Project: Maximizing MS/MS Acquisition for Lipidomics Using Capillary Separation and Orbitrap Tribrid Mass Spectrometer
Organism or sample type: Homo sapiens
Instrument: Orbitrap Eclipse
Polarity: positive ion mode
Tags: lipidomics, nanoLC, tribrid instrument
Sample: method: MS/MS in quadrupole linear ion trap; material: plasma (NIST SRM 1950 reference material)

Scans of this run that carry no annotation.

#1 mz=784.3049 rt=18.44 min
#m/z;相対強度
81.0331;23
83.0101;10
95.0580;6
97.1060;4
109.1180;8
122.8831;5
137.1711;4
180.0540;6
184.0740;100
185.0710;23
262.1941;4
263.0890;12
267.2281;31
268.1851;36
281.1750;4
292.1880;22
293.2810;37
306.3050;10
307.0910;5
310.1960;25
311.2610;39
311.7180;6
328.6850;5
329.0270;4
461.0550;4
486.0491;8
531.3130;4
767.2840;15

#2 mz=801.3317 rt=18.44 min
#m/z;相対強度
95.0970;16
124.0350;15
183.9760;51
267.2531;100
310.3040;77
570.1541;15
571.0690;36
583.8970;15
598.0560;15
598.8640;21
599.3080;17
612.0991;26
613.0021;40
625.9921;18
640.2841;21
641.0450;56
654.8840;14
655.2131;22
669.0900;38
683.0981;24
683.5490;14
696.1940;16
697.1470;51
711.2130;22
740.2640;61
769.3040;46
783.2910;30
801.3390;100

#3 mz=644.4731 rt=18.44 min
#m/z;相対強度
81.0441;15
88.9700;12
95.1280;11
133.0840;35
175.0970;10
177.0831;13
184.1861;16
203.1160;10
212.9660;15
227.0441;14
339.2860;30
340.2380;18
352.8870;9
353.2630;21
357.4111;9
371.0861;100
425.4060;24
439.2101;17
441.5090;10
453.2220;32
469.3360;28
481.3280;12
497.5370;23
501.4650;11
591.2300;13
609.4850;40
609.9800;10
626.4190;11

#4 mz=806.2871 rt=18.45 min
#m/z;相対強度
80.0100;10
81.0751;47
83.0380;16
86.1020;12
95.0600;20
95.9410;8
96.9940;14
107.8600;8
125.1340;12
128.9880;10
146.9670;8
184.0480;100
185.0930;20
207.2161;12
213.1281;12
292.3580;14
293.3551;21
365.1870;11
465.0430;9
490.0480;8
491.1691;17
608.5400;8
647.4250;8
748.0040;9
756.2760;20
771.2631;15
789.1661;21
789.5500;20

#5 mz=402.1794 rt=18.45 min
#m/z;相対強度
56.9921;8
99.0940;2
197.0260;13
215.0390;4
225.0930;2
226.0300;2
291.1281;70
347.1620;100

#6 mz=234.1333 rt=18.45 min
#m/z;相対強度
54.9440;14
56.9290;6
59.0090;4
68.9680;3
71.0041;9
81.0030;3
83.0380;15
89.0420;9
92.9910;4
99.0670;4
107.0110;2
110.9840;56
117.0700;5
122.1021;10
129.0531;15
146.1801;5
147.0701;5
153.0191;3
154.9810;77
169.9920;2
173.0741;100
178.0091;3
178.9730;2
198.9950;9
206.0491;7
216.0411;2
217.0110;93
218.9870;4

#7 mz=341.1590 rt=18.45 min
#m/z;相対強度
54.9090;19
57.0181;24
66.9790;6
68.9770;15
71.0700;33
72.9930;100
81.0840;17
83.0160;15
85.1051;14
91.0461;95
95.0681;20
99.0980;99
102.1060;24
108.9770;17
111.0010;7
112.9971;6
123.0440;10
165.0821;6
172.9901;7
177.0861;6
201.0720;6
229.2240;8
283.2321;6
284.1891;33
285.2040;35
323.2631;15
324.8110;29
325.1670;16

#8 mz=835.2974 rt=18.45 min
#m/z;相対強度
72.9320;38
80.9650;57
83.0330;35
85.0421;44
86.0521;23
95.0980;34
97.0400;29
104.0911;27
113.1550;33
121.0921;30
122.9460;29
127.0880;100
151.1050;32
154.9210;25
183.9400;87
222.1521;32
224.2491;26
238.1571;35
240.1450;27
241.0250;60
277.1740;25
295.2380;27
355.1740;81
356.0360;50
468.9140;36
496.7720;28
537.2680;83
662.1920;24

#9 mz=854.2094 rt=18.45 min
#m/z;相対強度
81.9720;16
86.0951;18
93.0620;19
99.9680;40
120.8550;19
123.1591;19
138.8971;15
164.9051;25
184.0831;100
213.1061;42
217.0510;18
276.0771;27
296.9490;17
299.0601;33
308.1410;15
338.2220;15
340.3511;84
341.3170;45
349.1320;26
354.9630;38
358.0250;26
376.0480;19
537.3300;17
598.0181;17
654.0430;18
671.3200;26
747.1290;14
796.3290;16

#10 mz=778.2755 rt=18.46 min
#m/z;相対強度
69.0210;31
70.0820;11
71.0061;7
74.0171;13
81.0130;16
83.0130;37
84.0430;9
95.0460;15
97.0591;29
98.0800;15
109.0470;15
110.0831;6
111.0401;8
112.0101;6
123.1521;9
126.1240;8
140.1160;8
168.1450;10
184.0491;12
213.2230;16
222.2661;10
238.2240;6
239.1091;8
283.1541;10
490.1090;100
491.0710;75
534.0360;10
537.3070;7

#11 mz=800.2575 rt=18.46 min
#m/z;相対強度
80.9551;23
184.1060;29
267.2050;83
307.1581;23
556.7290;26
557.1290;50
569.9020;31
571.1470;43
583.8740;22
584.8911;21
586.0511;20
599.0161;53
612.1301;35
613.0460;38
626.2271;27
627.0880;53
640.1440;27
641.2020;69
655.1530;100
669.2280;45
682.9561;24
683.2590;27
696.9810;62
697.3921;46
711.2300;79
740.2310;73
769.1161;50
783.1931;36

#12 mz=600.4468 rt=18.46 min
#m/z;相対強度
61.9030;3
67.0200;13
70.9740;3
81.1141;5
82.9790;4
85.1070;6
88.9930;3
95.0971;36
113.0110;7
132.9480;10
137.1440;2
141.0980;7
159.0161;6
215.0321;3
239.0811;4
299.2420;3
313.2350;9
314.2850;29
327.2540;100
340.1390;2
403.1900;4
425.3960;79
439.3340;4
452.9680;3
453.4240;93
467.3020;13
468.0730;2
565.4640;2

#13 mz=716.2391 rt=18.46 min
#m/z;相対強度
69.0250;18
71.0260;4
73.9881;6
83.0340;17
85.0420;3
97.1100;18
111.0781;10
119.0731;48
126.0490;3
132.9691;4
140.1150;4
184.0311;4
238.2360;12
256.1410;4
271.1880;4
303.2200;5
384.8620;11
426.7580;7
468.8070;6
483.8660;4
490.0851;100
510.9141;10
533.9691;38
543.0240;3
579.0021;7
606.0640;4
660.1540;3
672.2770;5

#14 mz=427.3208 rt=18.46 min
#m/z;相対強度
57.0051;11
71.0461;14
81.0730;3
97.0810;3
121.1060;11
139.1340;29
149.0670;3
157.0960;2
167.1260;2
185.1631;28
203.1171;100
241.0831;3
297.1980;4
315.2040;4
371.2560;5
427.3151;5

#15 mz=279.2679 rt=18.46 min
#m/z;相対強度
57.0340;14
58.9950;2
67.0050;3
68.9651;3
81.0820;5
83.0790;2
87.1040;3
95.0080;4
109.1380;3
122.9911;2
148.9931;100

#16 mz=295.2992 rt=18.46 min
#m/z;相対強度
56.9250;15
69.0660;4
70.9540;3
73.0581;22
81.0411;4
83.0770;4
85.0240;3
90.9820;23
95.0970;6
97.1100;5
109.1290;6
123.1320;4
133.1210;3
137.0701;3
193.1280;2
221.0721;6
224.9740;100
226.9700;17
229.0800;3
239.1190;5
249.2271;3
277.1050;4

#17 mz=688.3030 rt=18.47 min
#m/z;相対強度
69.0111;9
81.0320;12
82.9800;13
94.9890;9
97.1310;11
109.1501;18
111.1050;5
123.1571;9
136.9940;7
151.0980;4
165.1400;3
167.0110;3
171.0190;6
184.1340;10
185.1730;4
189.0590;4
210.0161;16
227.2180;6
249.1700;5
267.2371;4
301.0401;4
310.2380;100
310.8161;6
359.0970;3
361.0701;8
415.2090;8
433.3690;4
653.3821;7

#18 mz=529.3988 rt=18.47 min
#m/z;相対強度
57.0100;6
71.0540;4
72.9241;3
82.9800;4
85.0250;6
87.1040;5
89.0800;10
95.0450;3
97.0640;4
102.0620;44
104.1220;65
108.9990;8
110.9510;4
119.1201;3
133.0760;10
155.0360;7
184.0721;100
229.2010;41
265.2750;6
292.2971;4
333.3000;3
339.3560;45
345.3220;3
468.2680;3
475.3751;3
492.3490;4
493.3850;52
510.4211;22

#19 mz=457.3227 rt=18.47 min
#m/z;相対強度
345.1241;14
401.2491;100

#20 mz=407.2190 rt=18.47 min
#m/z;相対強度
56.9930;6
69.0810;6
71.0891;5
80.9070;4
83.1131;4
84.9880;3
88.9580;3
95.1271;6
97.0580;5
109.0340;5
111.1140;4
123.1240;5
126.9361;4
135.1080;3
141.0350;3
149.1040;4
150.9701;3
164.9541;4
227.0550;3
235.1131;3
239.0211;3
295.1340;9
323.1850;3
347.2460;6
351.2780;100
361.3191;8
379.0860;3
389.2451;33

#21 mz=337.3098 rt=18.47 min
#m/z;相対強度
54.9060;13
56.9271;44
59.0220;11
66.9741;13
69.0360;26
70.9550;39
83.0191;29
85.0151;9
96.9990;15
105.0120;8
109.1310;31
121.0640;17
123.1010;19
137.1080;15
149.0340;10
151.1230;12
165.1720;10
199.1460;9
213.1700;9
221.1240;22
239.0930;15
249.1450;23
252.9681;9
277.1820;20
281.2491;100
301.1480;11
319.0150;10
319.3640;14

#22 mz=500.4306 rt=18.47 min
#m/z;相対強度
57.0730;4
74.0841;100
81.0040;4
82.9741;5
117.0071;4
122.9200;5
133.0430;6
137.0600;15
193.1830;5
202.9460;11
211.1600;3
241.0901;5
277.2030;3
291.1520;3
314.2110;10
345.1530;3
385.1721;4
402.7331;3
403.2671;9
429.3850;4
443.2301;5
444.2980;9
447.2350;5
447.6810;7
465.2030;3
480.1340;6
482.2210;5
482.7010;4

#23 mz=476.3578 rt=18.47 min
#m/z;相対強度
73.0110;12
91.0480;11
117.0670;13
149.0530;69
159.0250;8
167.0150;48
221.0350;92
223.0420;5
225.0141;96
227.0271;18
239.0181;100
262.2211;6
265.2410;3
281.0640;15
284.9660;6
295.0100;83
299.1041;91
313.1150;19
339.1050;5
354.9630;15
363.4240;5
364.1790;9
369.0700;76
380.9710;3
381.3560;71
420.2500;5
441.4641;5
476.3580;49

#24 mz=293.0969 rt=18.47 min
#m/z;相対強度
56.9160;30
58.9760;7
66.9540;8
69.0340;13
71.0130;13
81.0260;12
83.0090;11
95.0890;24
97.0090;11
100.9471;68
109.0810;14
121.0890;11
123.0380;100
125.1630;10
135.0641;10
139.0940;9
148.9790;23
153.0551;16
167.1620;10
177.0721;10
181.1501;16
195.1361;7
197.1160;18
209.1301;8
217.1750;7
223.1060;9
237.0630;14
275.2570;10

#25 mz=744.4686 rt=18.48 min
#m/z;相対強度
69.0320;18
70.9720;6
74.0600;7
81.0041;4
83.0650;23
85.0590;5
95.0871;4
97.0411;22
107.1111;3
109.0751;6
111.1040;18
118.0321;4
119.0520;94
123.0100;3
125.0390;4
126.1271;4
129.0070;6
133.0280;14
134.9680;10
140.1290;4
184.0490;41
184.9800;6
186.0280;3
240.2861;23
266.2271;14
490.0781;100
534.0420;42
700.3080;6

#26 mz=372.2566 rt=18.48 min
#m/z;相対強度
55.0200;9
56.9691;29
57.9370;9
71.0581;36
72.9800;45
74.0300;14
91.0061;60
92.0430;18
95.0460;15
101.0510;49
101.9851;15
110.9940;61
112.0071;39
129.0830;100
130.0160;37
147.0360;36
148.0710;15
149.0610;12
151.0390;8
166.9671;13
167.9780;9
270.1060;7
284.9641;38
286.0261;86
301.1030;10
301.9431;15
337.2070;7
355.9910;29

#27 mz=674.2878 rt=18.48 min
#m/z;相対強度
68.9860;6
70.9571;3
80.9990;10
82.9950;16
85.0951;3
95.0550;9
97.0941;10
99.0930;3
123.0440;11
137.0330;7
170.0411;3
184.0470;25
196.1281;20
245.0240;3
249.2540;9
296.0580;3
310.2660;100
381.7981;4
423.8740;5
439.5051;4
465.8360;8
481.1640;4
483.5700;4
490.0651;7
507.7951;5
538.1090;4
549.7640;4
639.4641;5

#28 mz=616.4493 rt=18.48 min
#m/z;相対強度
81.0320;9
84.0320;12
85.1111;56
100.0710;16
142.0170;27
165.9991;9
184.1500;11
202.0440;19
216.1370;28
285.2740;30
324.0490;9
326.2390;7
363.1580;8
391.7310;21
392.2740;8
403.2580;44
426.0721;8
441.1731;21
441.5401;14
453.2910;11
459.2501;68
478.1171;8
485.3040;12
497.4041;15
515.4030;100
533.4921;14
544.8801;21
545.3200;22

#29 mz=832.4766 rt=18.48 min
#m/z;相対強度
81.0560;11
95.0900;10
97.0940;9
100.0861;60
123.0410;10
124.0331;30
138.1680;44
152.0600;9
182.0820;11
184.0170;81
221.0800;15
224.9810;13
236.0220;9
239.0700;10
254.1681;21
285.1571;7
292.3470;9
298.7630;10
299.1450;24
314.1161;100
328.0630;10
355.0650;65
358.1720;32
358.9780;15
429.1081;9
574.3090;18
574.8080;11
675.4090;8

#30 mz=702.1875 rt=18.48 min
#m/z;相対強度
69.0041;9
81.0261;5
83.0910;8
93.0680;6
95.1220;10
96.9650;6
97.9660;4
107.1450;6
109.0930;7
120.0970;5
121.1000;10
123.1280;5
133.0450;11
148.8610;4
163.1330;12
168.0061;5
181.1380;19
183.9880;31
206.2630;6
223.1450;7
223.8150;5
224.2170;100
225.1721;8
239.0050;5
300.9531;4
371.2701;6
489.9751;17
534.0320;10

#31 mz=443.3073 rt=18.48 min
#m/z;相対強度
57.0290;8
70.9870;6
72.9491;7
91.0360;9
119.0380;8
123.1240;5
137.1140;12
148.9700;14
155.0720;5
164.9951;15
167.0580;11
183.0730;13
195.1650;6
201.1090;28
203.1560;9
211.0641;9
221.0860;37
239.0690;49
285.0410;7
299.0001;9
310.3320;6
311.3110;26
331.1480;35
354.9601;10
369.1941;4
370.3011;9
387.2501;100
425.2310;7

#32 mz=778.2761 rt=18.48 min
#m/z;相対強度
69.0011;5
70.9401;5
73.8940;3
81.0431;6
86.0020;9
95.0920;5
98.0850;3
112.0411;3
126.1241;5
131.0310;4
133.0330;3
142.0771;3
146.9420;6
171.1510;5
184.0610;100
186.0690;3
197.1970;3
259.0830;10
302.1660;56
417.6821;3
489.7900;3
490.8051;6
491.2420;3
537.5560;4
597.4850;13
719.9520;3
721.1490;4
721.6420;9

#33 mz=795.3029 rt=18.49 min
#m/z;相対強度
73.8850;14
83.0910;34
86.9840;13
88.9521;15
95.1170;20
97.0860;84
104.0350;15
111.0270;18
123.0920;31
140.0601;26
151.0351;14
154.1031;24
184.0321;65
185.0381;20
196.1611;12
226.1190;15
252.1810;32
327.3741;19
368.1640;15
400.9810;15
433.2361;16
490.0351;100
490.5481;13
534.0400;66
534.4980;14
612.1620;13
612.5120;15
731.2160;15

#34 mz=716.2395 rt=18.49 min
#m/z;相対強度
68.9500;12
73.9930;6
111.0290;7
119.0721;100
120.0510;15
133.1450;5
183.9700;31
239.0870;5
303.0731;10
304.2701;8
385.2721;8
385.8051;13
400.6841;5
427.6730;6
428.1320;6
469.7810;14
470.2030;6
489.6930;7
490.0920;19
491.1051;12
491.5651;7
510.7950;6
511.7760;11
516.0001;6
537.3290;21
543.8201;7
580.0880;6
606.9291;8

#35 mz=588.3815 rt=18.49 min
#m/z;相対強度
74.0001;47
104.1190;26
123.1010;2
183.8991;3
202.1871;3
347.0550;8
403.2841;76
425.3420;3
441.3520;17
459.3070;100
459.9100;4
497.3030;5
515.3670;80
570.4341;2

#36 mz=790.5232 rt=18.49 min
#m/z;相対強度
86.1020;4
108.9870;4
121.1100;3
125.0231;5
151.1380;4
153.1440;2
153.9960;5
158.2040;2
163.1810;3
168.1210;2
184.0141;100
228.2620;4
262.1420;3
266.2680;5
268.1251;6
285.0350;3
312.2801;4
328.2050;5
371.4260;2
409.2161;3
455.2610;4
483.3170;3
493.5320;3
531.0690;3
537.3080;3
604.1410;3
679.2370;2
679.6710;3

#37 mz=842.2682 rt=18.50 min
#m/z;相対強度
124.9900;31
184.0110;52
291.2461;36
292.2670;16
556.9260;17
569.9880;15
572.0441;78
585.0261;95
597.9850;92
598.3450;32
612.0910;29
640.1250;20
655.1810;13
656.1130;14
670.1520;19
684.0891;60
698.1400;34
700.1400;12
712.1710;13
713.9780;26
714.4160;27
724.1591;17
726.0610;28
740.2550;24
754.0700;14
782.3340;23
796.2841;100
824.3491;60

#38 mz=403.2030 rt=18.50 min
#m/z;相対強度
56.9641;8
99.0760;2
197.0710;15
215.0891;4
291.0851;78
347.2000;100

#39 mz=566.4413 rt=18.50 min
#m/z;相対強度
80.9960;3
102.1050;4
104.0950;3
122.9790;15
184.0690;3
309.3420;12
326.1700;3
366.3570;100
392.3860;5
531.3531;2

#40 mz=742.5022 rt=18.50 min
#m/z;相対強度
86.0190;3
125.0131;2
184.1210;100
185.0170;16
340.3900;2
620.9810;2

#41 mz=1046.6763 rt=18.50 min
#m/z;相対強度
80.9620;5
83.0020;5
166.8821;4
184.0780;6
271.1420;7
347.0351;10
403.1740;42
418.0221;5
424.9640;3
458.8200;4
459.3440;61
489.2450;7
505.3460;6
512.8570;4
515.2360;100
518.4321;3
531.2250;5
537.5800;4
555.7920;4
621.0120;4
624.7710;5
643.2941;7
646.2630;4
660.2540;5
703.5620;3
718.6110;4
724.8030;3
800.0770;5

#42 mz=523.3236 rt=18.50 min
#m/z;相対強度
86.1170;5
103.9930;64
105.0720;19
123.0540;2
159.0410;3
181.0590;4
184.0660;100
185.0520;25
257.9270;5
293.2161;4
305.2240;3
340.2971;3
351.1511;7
365.1370;8
381.2501;8
393.1330;3
403.2350;8
463.3670;67
464.0050;3
467.4441;2
469.5331;2
487.4341;4
505.4260;24

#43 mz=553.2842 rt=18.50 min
#m/z;相対強度
104.0940;23
148.9900;21
183.9370;25
221.0560;24
222.0610;29
223.1040;35
225.0531;41
226.0440;17
227.0300;15
239.0880;33
239.9951;72
240.9950;38
242.1240;16
297.1000;24
298.1471;25
301.8530;12
356.6780;69
370.1151;11
372.2600;32
385.2510;13
426.8611;100
441.2591;19
468.8010;52
469.1541;23
493.3481;29
497.1820;25
510.9901;46
535.3300;15

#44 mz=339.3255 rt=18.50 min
#m/z;相対強度
54.9230;8
56.9130;25
66.9971;4
69.0011;19
71.1041;14
81.0480;12
83.0110;15
85.0571;10
95.0411;15
97.0711;15
99.0581;6
107.0841;4
111.0900;10
121.1110;10
125.0180;4
133.0520;5
135.0600;8
137.1351;4
147.0320;4
149.0760;8
151.0391;3
167.1850;4
175.0660;8
177.0441;4
227.1180;3
279.1960;3
283.1971;100
321.2420;8

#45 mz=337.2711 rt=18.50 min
#m/z;相対強度
54.9531;19
57.0071;54
58.9510;17
66.9541;13
69.0791;40
71.0591;72
80.9950;27
83.0041;44
87.1051;14
95.0970;58
97.0931;33
99.0330;30
109.0810;39
111.0020;16
125.1180;13
137.0730;23
149.0120;13
151.0720;22
161.0480;21
175.0390;16
193.0191;12
207.2141;13
221.1021;18
249.1931;16
267.1740;15
277.2780;20
281.1330;100
319.2491;33

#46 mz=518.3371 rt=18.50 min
#m/z;相対強度
56.9360;3
104.0751;9
158.9810;100
247.1001;2
265.2101;9
349.1610;3
381.3000;99
404.1850;3
405.2140;10
406.2320;17
441.3160;2
459.2600;19
461.2360;3
462.3430;13

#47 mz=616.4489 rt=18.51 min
#m/z;相対強度
84.9380;5
102.0760;62
103.0411;18
123.0140;6
133.1490;5
142.0901;8
143.1170;4
183.2160;5
184.0620;9
216.2240;4
235.2261;5
314.2721;10
335.3291;7
336.8810;7
337.2711;100
339.2660;77
403.2200;6
442.0591;9
460.3340;6
470.4270;5
516.2030;7
518.2440;4
553.6481;6
557.3801;13
561.5861;4
581.4120;4
599.3710;9
600.3130;4

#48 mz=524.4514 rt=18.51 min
#m/z;相対強度
56.8990;2
71.0900;3
86.1221;7
88.9990;12
104.0500;68
105.1240;20
132.9730;8
134.0440;3
177.2290;2
184.0361;100
184.9660;27
283.2020;2
342.2220;2
465.3850;2
469.0200;2
507.4261;21
508.3540;5

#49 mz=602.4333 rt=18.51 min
#m/z;相対強度
71.1041;4
74.0691;4
88.0851;100
89.0130;4
98.1301;5
102.0911;12
103.9781;6
109.1240;5
125.0491;5
164.0220;6
185.1150;4
327.2720;8
329.2940;7
339.2720;6
403.2360;4
412.4100;6
439.3270;5
444.4570;7
453.3660;8
454.4191;4
455.4710;4
459.2480;18
461.2711;9
469.3321;7
473.1360;5
497.3511;10
515.2250;16
567.4230;9

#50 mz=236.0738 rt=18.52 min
#m/z;相対強度
55.0461;3
55.9650;8
56.9230;30
57.9381;9
58.9861;5
67.0390;6
77.0450;9
79.0410;3
81.0140;6
83.0600;5
92.9240;3
97.0041;3
102.0731;6
104.0871;10
107.0580;6
108.9900;6
121.0990;9
122.9810;7
131.0001;3
133.1130;11
135.1350;12
138.0030;3
140.9690;42
178.9710;9
180.1120;25
208.0840;3
218.2721;4
219.0681;100

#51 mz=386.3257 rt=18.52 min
#m/z;相対強度
57.0091;6
73.0940;10
74.0880;9
91.0940;9
97.0380;5
99.0200;9
149.1110;4
167.2180;4
168.0181;3
218.8940;7
221.0331;9
222.0350;13
224.9840;30
226.0110;27
228.0030;5
238.9000;8
239.2190;5
240.0550;15
244.9580;8
263.0390;4
295.9940;4
299.1530;5
300.0050;10
327.0360;3
330.2250;6
358.3090;3
358.7491;4
386.3260;100
